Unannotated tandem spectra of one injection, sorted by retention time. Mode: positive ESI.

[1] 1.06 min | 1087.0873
m/z=922.011, I=100
m/z=923.013, I=23
m/z=166.074, I=22
m/z=924.018, I=8
m/z=120.063, I=6

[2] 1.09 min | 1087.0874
m/z=922.008, I=100
m/z=166.073, I=26
m/z=923.013, I=18
m/z=120.066, I=9
m/z=922.180, I=8
m/z=376.063, I=6
m/z=751.221, I=6
m/z=241.104, I=6
m/z=922.547, I=5
m/z=769.099, I=5
m/z=162.797, I=5
m/z=319.129, I=5
m/z=352.101, I=4
m/z=447.133, I=4
m/z=425.154, I=4
m/z=838.415, I=4
m/z=924.000, I=4
m/z=315.172, I=4
m/z=620.207, I=4
m/z=536.034, I=4
m/z=950.788, I=4
m/z=491.213, I=4
m/z=583.196, I=4
m/z=930.728, I=4

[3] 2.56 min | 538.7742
m/z=155.067, I=100
m/z=127.071, I=90
m/z=241.071, I=35
m/z=461.741, I=35
m/z=261.078, I=34
m/z=259.089, I=33
m/z=283.134, I=28
m/z=252.126, I=27
m/z=128.075, I=24
m/z=177.090, I=24
m/z=332.069, I=23
m/z=226.110, I=22
m/z=244.122, I=20
m/z=129.083, I=20
m/z=156.000, I=20
m/z=355.687, I=19
m/z=537.262, I=19
m/z=538.776, I=19
m/z=337.104, I=18
m/z=133.051, I=16
m/z=409.167, I=16
m/z=136.050, I=16
m/z=243.081, I=16
m/z=317.115, I=16
m/z=203.055, I=16
m/z=286.103, I=16
m/z=370.117, I=16
m/z=287.105, I=15
m/z=188.075, I=15
m/z=330.151, I=15
m/z=413.201, I=15
m/z=341.175, I=15
m/z=81.877, I=14
m/z=106.064, I=14
m/z=156.074, I=14
m/z=212.088, I=14

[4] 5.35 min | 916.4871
m/z=249.120, I=100
m/z=216.089, I=76
m/z=253.111, I=66
m/z=566.332, I=62
m/z=419.225, I=54
m/z=631.049, I=52
m/z=848.397, I=50
m/z=823.488, I=47
m/z=120.063, I=43
m/z=528.271, I=42
m/z=129.066, I=39
m/z=607.844, I=39
m/z=720.412, I=39
m/z=730.375, I=39
m/z=650.485, I=38
m/z=215.093, I=38
m/z=226.088, I=38
m/z=296.187, I=38
m/z=453.227, I=37
m/z=861.038, I=37
m/z=136.052, I=36
m/z=460.238, I=36
m/z=141.187, I=35
m/z=172.065, I=35
m/z=402.236, I=35
m/z=171.065, I=35
m/z=734.189, I=35
m/z=768.929, I=35
m/z=503.248, I=34
m/z=694.373, I=34
m/z=765.466, I=34
m/z=733.915, I=33
m/z=546.324, I=33
m/z=613.370, I=33
m/z=267.115, I=32
m/z=645.354, I=32

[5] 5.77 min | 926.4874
m/z=922.014, I=100
m/z=923.019, I=30
m/z=253.107, I=14
m/z=134.985, I=13
m/z=924.021, I=12
m/z=631.302, I=10
m/z=253.155, I=10
m/z=701.379, I=10
m/z=741.268, I=10
m/z=482.708, I=9
m/z=620.386, I=9
m/z=736.421, I=9
m/z=242.107, I=9
m/z=260.145, I=8
m/z=366.192, I=8
m/z=136.062, I=8
m/z=175.022, I=8
m/z=743.370, I=8
m/z=922.168, I=8
m/z=820.360, I=8
m/z=329.115, I=8
m/z=694.347, I=8
m/z=794.596, I=8
m/z=171.093, I=8
m/z=305.229, I=8
m/z=337.087, I=7
m/z=839.406, I=7
m/z=287.134, I=7
m/z=453.253, I=7
m/z=574.802, I=7
m/z=363.158, I=7
m/z=920.864, I=7
m/z=145.112, I=7
m/z=774.894, I=7
m/z=924.465, I=7
m/z=479.207, I=7

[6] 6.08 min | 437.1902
m/z=437.189, I=100
m/z=303.118, I=11
m/z=155.055, I=10
m/z=240.090, I=9
m/z=156.067, I=8
m/z=379.049, I=8
m/z=297.937, I=7
m/z=112.030, I=7
m/z=309.029, I=7
m/z=340.203, I=7
m/z=241.126, I=7
m/z=119.067, I=7
m/z=337.097, I=6
m/z=201.049, I=6
m/z=127.032, I=6
m/z=282.890, I=6
m/z=175.019, I=6
m/z=144.084, I=5
m/z=206.914, I=5
m/z=408.978, I=5
m/z=239.136, I=5
m/z=338.094, I=5
m/z=345.249, I=5
m/z=381.150, I=5
m/z=343.128, I=5
m/z=145.047, I=5
m/z=212.949, I=4
m/z=264.999, I=4
m/z=425.898, I=4
m/z=138.921, I=4
m/z=268.008, I=4
m/z=293.214, I=4
m/z=313.811, I=4
m/z=234.026, I=4
m/z=180.100, I=4
m/z=251.982, I=4

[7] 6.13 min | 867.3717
m/z=453.163, I=100
m/z=454.170, I=28
m/z=455.161, I=12
m/z=377.993, I=6
m/z=437.192, I=5
m/z=456.166, I=4

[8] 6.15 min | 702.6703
m/z=184.064, I=100
m/z=386.190, I=49
m/z=437.186, I=48
m/z=255.088, I=41
m/z=512.242, I=27
m/z=273.094, I=26
m/z=515.227, I=21
m/z=358.167, I=20
m/z=605.273, I=20
m/z=659.310, I=19
m/z=433.174, I=18
m/z=361.175, I=18
m/z=687.323, I=18
m/z=426.128, I=18
m/z=361.145, I=17
m/z=510.247, I=17
m/z=144.050, I=16
m/z=616.327, I=16
m/z=247.137, I=16
m/z=286.311, I=16
m/z=281.157, I=16
m/z=231.092, I=15
m/z=293.817, I=15
m/z=114.883, I=15
m/z=493.189, I=15
m/z=658.368, I=15
m/z=457.831, I=15
m/z=497.210, I=15
m/z=700.417, I=15
m/z=244.133, I=15
m/z=256.096, I=15
m/z=332.116, I=15
m/z=664.083, I=15
m/z=493.754, I=14
m/z=225.120, I=13
m/z=291.124, I=13

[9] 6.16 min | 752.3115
m/z=437.187, I=100
m/z=438.194, I=19
m/z=439.189, I=17
m/z=226.144, I=11
m/z=246.000, I=11
m/z=134.983, I=10
m/z=315.345, I=10
m/z=110.055, I=9
m/z=239.102, I=9
m/z=221.108, I=9
m/z=286.910, I=9
m/z=342.955, I=8
m/z=554.369, I=8
m/z=316.968, I=8
m/z=367.687, I=8
m/z=430.258, I=8
m/z=372.222, I=8
m/z=165.093, I=8
m/z=339.284, I=8
m/z=276.193, I=7
m/z=337.098, I=7
m/z=257.178, I=7
m/z=431.818, I=7
m/z=234.157, I=7
m/z=320.122, I=7
m/z=381.010, I=7
m/z=420.834, I=7
m/z=556.899, I=7
m/z=299.126, I=7
m/z=392.898, I=7
m/z=401.985, I=7
m/z=724.858, I=7
m/z=229.114, I=7
m/z=575.183, I=7
m/z=603.524, I=7
m/z=186.161, I=6

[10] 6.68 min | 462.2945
m/z=290.276, I=100
m/z=308.287, I=51
m/z=178.147, I=22
m/z=388.252, I=20
m/z=155.000, I=17
m/z=150.124, I=15
m/z=291.279, I=15
m/z=110.101, I=15
m/z=309.299, I=14
m/z=133.087, I=14
m/z=110.947, I=14
m/z=140.122, I=13
m/z=121.082, I=13
m/z=292.279, I=13
m/z=163.139, I=13
m/z=93.055, I=12
m/z=98.964, I=12
m/z=143.103, I=12
m/z=175.163, I=12
m/z=290.325, I=11
m/z=119.068, I=11
m/z=239.136, I=11
m/z=208.218, I=10
m/z=457.219, I=10
m/z=124.094, I=10
m/z=290.172, I=10
m/z=124.988, I=10
m/z=167.030, I=10
m/z=174.010, I=10
m/z=95.078, I=10
m/z=370.242, I=10
m/z=177.158, I=9
m/z=227.174, I=9
m/z=462.293, I=9
m/z=207.184, I=9
m/z=248.225, I=9

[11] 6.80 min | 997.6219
m/z=518.318, I=100
m/z=519.318, I=65
m/z=497.338, I=60
m/z=496.335, I=32
m/z=504.337, I=22
m/z=104.089, I=21
m/z=992.683, I=17
m/z=544.337, I=16
m/z=459.253, I=15
m/z=520.317, I=14
m/z=184.060, I=13
m/z=369.172, I=12
m/z=603.309, I=12
m/z=621.270, I=12
m/z=230.117, I=12
m/z=419.347, I=11
m/z=614.444, I=11
m/z=145.033, I=11
m/z=418.253, I=11
m/z=520.364, I=11
m/z=757.369, I=11
m/z=109.006, I=11
m/z=677.862, I=11
m/z=171.062, I=11
m/z=593.345, I=11
m/z=311.172, I=10
m/z=518.484, I=10
m/z=522.359, I=10
m/z=982.724, I=10
m/z=557.331, I=10
m/z=204.073, I=10
m/z=415.221, I=10
m/z=545.237, I=10
m/z=313.276, I=9
m/z=518.203, I=9
m/z=994.443, I=9

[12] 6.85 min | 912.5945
m/z=518.318, I=100
m/z=459.240, I=34
m/z=544.339, I=31
m/z=519.328, I=30
m/z=589.005, I=17
m/z=104.089, I=14
m/z=485.257, I=12
m/z=649.512, I=10
m/z=315.102, I=10
m/z=438.291, I=9
m/z=502.279, I=9
m/z=146.970, I=8
m/z=256.917, I=8
m/z=545.344, I=8
m/z=496.324, I=8
m/z=524.281, I=8
m/z=573.363, I=8
m/z=129.087, I=8
m/z=506.254, I=8
m/z=184.067, I=7
m/z=545.771, I=7
m/z=227.162, I=7
m/z=429.051, I=7
m/z=106.093, I=7
m/z=460.246, I=7
m/z=226.102, I=6
m/z=151.993, I=6
m/z=327.027, I=6
m/z=522.342, I=6
m/z=321.090, I=6
m/z=441.802, I=6
m/z=518.399, I=6
m/z=548.273, I=6
m/z=910.115, I=6
m/z=418.253, I=6
m/z=660.890, I=6

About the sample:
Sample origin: Homo sapiens
Mass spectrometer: maXis
Study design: Cross-sectional and some longitudinal sputum samples from adult patients were profiled by untargeted LC-MS/MS to relate sputum metabolome to disease severity and microbiome. Samples were extracted with ethyl acetate/methanol and with ethanol.
Run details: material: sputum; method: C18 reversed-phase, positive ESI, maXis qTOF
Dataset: Cross Sectional CF Sputum Samples
Tags: cystic fibrosis, sputum
